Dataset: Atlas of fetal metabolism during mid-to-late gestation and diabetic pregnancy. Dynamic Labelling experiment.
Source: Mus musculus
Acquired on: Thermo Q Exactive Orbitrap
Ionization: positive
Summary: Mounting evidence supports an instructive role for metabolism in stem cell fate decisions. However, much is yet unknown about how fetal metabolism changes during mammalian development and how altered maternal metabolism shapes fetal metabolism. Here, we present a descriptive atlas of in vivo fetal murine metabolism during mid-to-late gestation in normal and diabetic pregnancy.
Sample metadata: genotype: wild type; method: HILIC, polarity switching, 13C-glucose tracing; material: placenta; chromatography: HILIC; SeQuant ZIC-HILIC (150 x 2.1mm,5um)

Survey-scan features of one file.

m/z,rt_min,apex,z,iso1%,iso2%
445.1185,19.21,3.0e3,-,-,-
571.9507,19.21,2.9e3,-,-,-
308.2170,19.27,1.2e4,-,-,-
171.1014,19.27,3.8e3,-,-,-
594.8059,19.27,3.8e3,-,-,-
198.0791,19.27,3.6e3,-,-,-
394.8762,19.27,3.0e3,-,-,-
206.0247,19.27,3.0e3,-,-,-
88.0761,19.33,9.5e4,-,-,-
212.0809,19.33,1.8e4,-,-,-
171.1203,19.33,3.5e3,-,-,-
155.1177,19.33,3.4e3,-,-,-
216.0948,19.33,3.3e3,-,-,-
215.0161,19.33,3.2e3,-,-,-
227.1023,19.44,5.4e3,-,-,-
154.1225,19.44,5.0e3,-,-,-
144.1382,19.44,4.6e3,-,-,-
113.0904,19.44,4.3e3,-,-,-
253.1791,19.44,3.6e3,-,-,-
109.1014,19.49,4.7e4,-,-,-
379.8988,19.49,3.6e3,-,-,-
199.0959,19.49,3.5e3,-,-,-
105.0701,19.49,3.3e3,-,-,-
262.1432,19.54,3.2e3,-,-,-
244.9449,19.60,4.6e3,-,-,-
774.7753,19.60,3.7e3,-,-,-
152.0703,19.60,3.3e3,-,-,-
108.0446,19.60,3.0e3,-,-,-
202.0682,19.65,1.6e4,-,-,-
153.0657,19.65,3.9e3,-,-,-
184.0730,19.65,3.4e3,-,-,-
99.0444,19.65,3.1e3,-,-,-
212.0779,19.71,1.0e4,-,-,-
567.9783,19.71,3.7e3,-,-,-
298.9223,19.76,7.1e3,-,-,-
138.0912,19.76,4.1e3,-,-,-
126.0547,19.76,4.0e3,-,-,-
274.9589,19.76,3.5e3,-,-,-
534.8398,19.76,3.3e3,-,-,-
376.8370,19.76,3.2e3,-,-,-
